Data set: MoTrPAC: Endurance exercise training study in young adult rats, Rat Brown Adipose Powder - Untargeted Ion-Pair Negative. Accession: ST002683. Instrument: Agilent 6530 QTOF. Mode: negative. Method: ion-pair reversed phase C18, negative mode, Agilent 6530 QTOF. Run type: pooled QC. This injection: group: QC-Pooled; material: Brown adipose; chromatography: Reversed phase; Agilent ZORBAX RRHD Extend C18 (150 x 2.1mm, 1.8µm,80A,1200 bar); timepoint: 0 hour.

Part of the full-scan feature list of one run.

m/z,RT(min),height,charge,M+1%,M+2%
400.984,7.67,5.1e3,-,-,-
390.145,7.67,4.3e3,1,24,-
119.948,7.67,4.1e3,-,-,-
215.186,7.67,3.0e3,-,-,-
524.975,7.67,3.0e3,-,-,-
442.969,7.67,2.8e3,-,-,-
117.930,7.67,2.3e3,-,-,-
363.009,7.68,3.0e3,-,-,-
310.203,7.68,2.9e3,-,-,-
622.972,7.68,2.8e3,-,-,-
604.973,7.68,2.7e3,-,-,-
364.964,7.68,2.7e3,-,-,-
356.992,7.68,2.5e3,-,-,-
460.191,7.68,2.4e3,-,-,-
446.965,7.68,2.3e3,-,-,-
340.996,7.70,1.2e4,1,17,-
498.984,7.70,8.7e3,1,25,-
440.964,7.70,5.5e3,-,-,-
306.048,7.70,5.4e3,-,-,-
580.985,7.70,5.3e3,-,-,-
306.074,7.70,4.0e3,-,-,-
464.992,7.70,3.1e3,-,-,-
511.019,7.70,2.9e3,-,-,-
343.033,7.70,2.9e3,-,-,-
382.987,7.70,2.9e3,-,-,-
467.020,7.70,2.6e3,-,-,-
445.010,7.70,2.5e3,-,-,-
463.013,7.72,1.1e4,-,-,-
398.983,7.72,1.0e4,-,-,-
387.027,7.72,9.4e3,-,-,-
132.925,7.72,9.1e3,-,-,-
236.973,7.72,8.4e3,-,-,-
100.935,7.72,5.8e3,-,-,-
416.983,7.72,5.0e3,-,-,-
347.013,7.72,4.9e3,-,-,-
522.969,7.72,4.7e3,1,29,-
456.996,7.72,4.7e3,-,-,-
176.989,7.72,4.5e3,-,-,-
378.100,7.72,4.4e3,-,-,-
334.979,7.72,3.4e3,-,-,-
258.993,7.72,3.3e3,-,-,-
407.019,7.72,3.2e3,-,-,-
299.160,7.72,3.1e3,-,-,-
546.989,7.72,2.9e3,-,-,-
489.023,7.72,2.7e3,-,-,-
390.002,7.72,2.5e3,-,-,-
628.993,7.72,2.3e3,-,-,-
505.002,7.73,1.2e4,1,21,-
305.025,7.73,1.0e4,-,-,-
374.994,7.73,6.6e3,-,-,-
587.004,7.73,5.5e3,-,-,-
469.029,7.73,5.1e3,-,-,-
516.956,7.73,4.9e3,1,36,59
378.189,7.73,3.8e3,-,-,-
103.041,7.73,3.6e3,-,-,-
545.013,7.73,3.4e3,-,-,-
556.971,7.73,3.3e3,-,-,-
540.972,7.73,3.2e3,-,-,-
277.182,7.73,3.1e3,-,-,-
472.147,7.73,2.9e3,-,-,-
558.961,7.73,2.6e3,-,-,-
458.923,7.73,2.4e3,-,-,-
426.023,7.73,2.3e3,-,-,-
223.021,7.75,5.4e3,-,-,-
282.959,7.75,4.4e3,-,-,-
507.979,7.75,3.9e3,-,-,-
185.044,7.75,3.5e3,-,-,-
418.095,7.75,2.8e3,-,-,-
538.987,7.75,2.5e3,-,-,-
143.992,7.77,8.8e3,-,-,-
343.998,7.77,3.9e3,-,-,-
438.994,7.77,3.8e3,-,-,-
383.985,7.77,3.3e3,-,-,-
301.981,7.77,3.1e3,-,-,-
343.970,7.77,3.0e3,-,-,-
465.987,7.77,2.5e3,-,-,-
662.991,7.77,2.5e3,-,-,-
441.972,7.77,2.3e3,-,-,-
464.015,7.77,2.3e3,-,-,-
483.966,7.77,2.3e3,-,-,-
259.023,7.78,9.8e3,-,-,-
219.979,7.78,6.7e3,-,-,-
319.956,7.80,2.5e3,-,-,-
276.943,7.82,5.5e3,-,-,-
285.933,7.82,2.7e3,-,-,-
429.017,7.82,2.7e3,-,-,-
348.964,7.82,2.6e3,-,-,-
168.991,7.83,7.1e3,-,-,-
360.971,7.83,6.1e3,-,-,-
200.955,7.83,3.5e3,-,-,-
279.916,7.83,3.4e3,-,-,-
250.993,7.83,2.3e3,-,-,-
253.969,7.85,6.5e3,-,-,-
338.989,7.85,4.6e3,-,-,-
161.914,7.87,2.7e3,-,-,-
82.955,7.87,2.7e3,-,-,-
96.970,7.88,1.0e4,-,-,-
78.960,7.88,5.8e3,-,-,-
268.916,7.88,3.0e3,-,-,-
839.043,7.90,1.1e4,1,24,-
